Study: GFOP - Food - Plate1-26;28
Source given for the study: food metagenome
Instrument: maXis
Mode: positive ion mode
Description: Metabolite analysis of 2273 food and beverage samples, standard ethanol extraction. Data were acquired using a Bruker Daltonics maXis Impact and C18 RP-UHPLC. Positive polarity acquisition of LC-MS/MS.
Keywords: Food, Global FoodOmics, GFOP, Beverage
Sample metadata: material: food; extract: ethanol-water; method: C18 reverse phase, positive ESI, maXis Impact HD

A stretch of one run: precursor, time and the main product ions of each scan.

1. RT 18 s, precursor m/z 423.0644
m/z,I
365.1052,1000
203.0535,591
185.0423,240
245.0627,202
247.0800,181
366.1109,147
135.0031,131
162.0496,104
194.0211,64
164.9288,60
177.0250,56
338.2093,45
154.9708,42
212.1282,35
175.1180,31
244.0768,31
204.0603,30
225.1254,30
368.2172,29
248.1084,27
214.0045,27
288.2081,25

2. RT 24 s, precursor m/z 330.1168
m/z,I
137.0595,1000
158.0446,152
330.1171,104
264.1226,83
196.0939,83
154.0855,75
96.0440,66
138.0625,65
176.0576,65
194.0654,62
123.0450,55
122.0348,53
157.0108,52
145.0733,45
232.0960,45
136.0752,44
132.1021,42
148.0761,42
165.0544,38
121.0650,34
215.0416,34
116.0702,33

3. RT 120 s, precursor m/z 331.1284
m/z,I
169.0756,1000
331.1291,954
241.0986,295
149.0586,105
315.1055,81
287.1013,72
187.1429,68
170.0805,68
137.0588,64
160.0858,53
168.0695,51
105.0314,46
197.0731,40
151.0350,35
182.0797,34

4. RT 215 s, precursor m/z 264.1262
m/z,I
219.0913,1000
147.0435,947
119.0488,358
193.1357,182
220.0940,174
148.0466,156
247.1430,151
150.0553,106
191.0721,99
137.0607,98
192.0788,97
177.0569,94
229.1362,84
100.0769,78
149.0578,77
107.0470,73
121.0688,71
91.0554,70
131.0514,69
123.0542,68
220.1371,58
245.1396,58

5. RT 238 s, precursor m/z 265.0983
m/z,I
265.0977,1000
206.0842,992
137.0595,365
247.0842,302
207.0900,293
219.0898,263
235.0860,201
185.0726,126
248.0950,106
150.0941,101
113.0588,97
167.0615,95
205.0771,77
208.0933,54
121.0264,45
263.1690,43
146.0984,41
186.0750,41
193.0780,40
125.0962,40
220.0978,40
223.0894,39

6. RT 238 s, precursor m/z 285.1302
m/z,I
130.0649,1000
253.0856,707
225.0916,474
193.0657,279
221.0593,279
210.0692,265
165.0710,223
285.1281,220
238.0611,189
223.0875,154
254.0891,146
201.0523,124
211.0752,120
137.0616,106
182.0715,105
198.0939,102
239.0693,101
267.1131,100
226.0913,98
131.0662,92
185.0715,84
165.0195,83

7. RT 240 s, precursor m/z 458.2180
m/z,I
381.1340,1000
399.1437,353
369.1352,280
382.1379,254
309.1138,109
400.1500,96
366.1111,94
458.2187,78
277.0875,74
370.1390,68
137.0599,56
277.1233,39
161.0591,37
349.1092,35
162.0650,34
291.1000,34
262.0982,33
267.1188,33
305.1180,32
383.1432,32
294.0898,31
245.0979,30

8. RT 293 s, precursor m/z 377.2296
m/z,I
377.2308,1000
137.0575,124
375.2120,113
143.0918,57
202.1048,34

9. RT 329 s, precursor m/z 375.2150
m/z,I
375.2140,1000
261.1831,80
357.2041,72
360.2207,53
120.0812,41
121.1008,36
133.1019,36

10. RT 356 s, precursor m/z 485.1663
m/z,I
177.0546,1000
145.0293,328
178.0572,143
265.0878,98
297.1105,71
315.1208,57
117.0341,55
174.1115,37
149.0586,35
440.3349,33
285.1055,30
163.0589,29
149.1354,28
482.2876,27
298.1156,26
305.1034,24

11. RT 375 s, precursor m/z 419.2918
m/z,I
177.0554,1000
145.0274,362
226.2172,154
243.2451,151
178.0594,109
146.0334,58
117.0330,48
149.0599,36
244.2457,28
417.2218,18
243.2107,17
227.2227,17
173.1321,16
419.2928,16
155.1374,15
119.0848,14

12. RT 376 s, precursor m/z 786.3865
m/z,I
437.1944,1000
696.3552,227
438.1969,220
415.2137,185
507.2658,168
696.8540,162
489.2508,126
653.3217,117
119.0855,109
439.1986,93
635.3117,91
697.3649,86
389.1704,82
121.1020,79
687.3500,76
135.0816,74
786.3834,63
654.3267,60
373.2015,58
453.1654,54
271.2426,52
636.3125,51

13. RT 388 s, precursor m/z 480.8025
m/z,I
137.0590,1000
364.1810,599
327.1975,400
382.1916,168
246.1387,146
327.6989,140
138.0630,118
264.1484,97
346.1659,93
365.1857,83
328.1966,58
239.0230,51
242.1095,45

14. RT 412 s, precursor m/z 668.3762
m/z,I
622.0296,1000
344.2201,162
623.0326,132
345.2311,91
349.2369,46
540.0068,42
189.1623,36
271.2450,32
147.1174,23
129.0532,23
624.0204,22
283.2074,21
85.0301,19
163.1500,17
431.2807,17

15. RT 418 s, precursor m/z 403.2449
m/z,I
403.2469,1000
343.2254,412
401.2269,60
275.1587,45
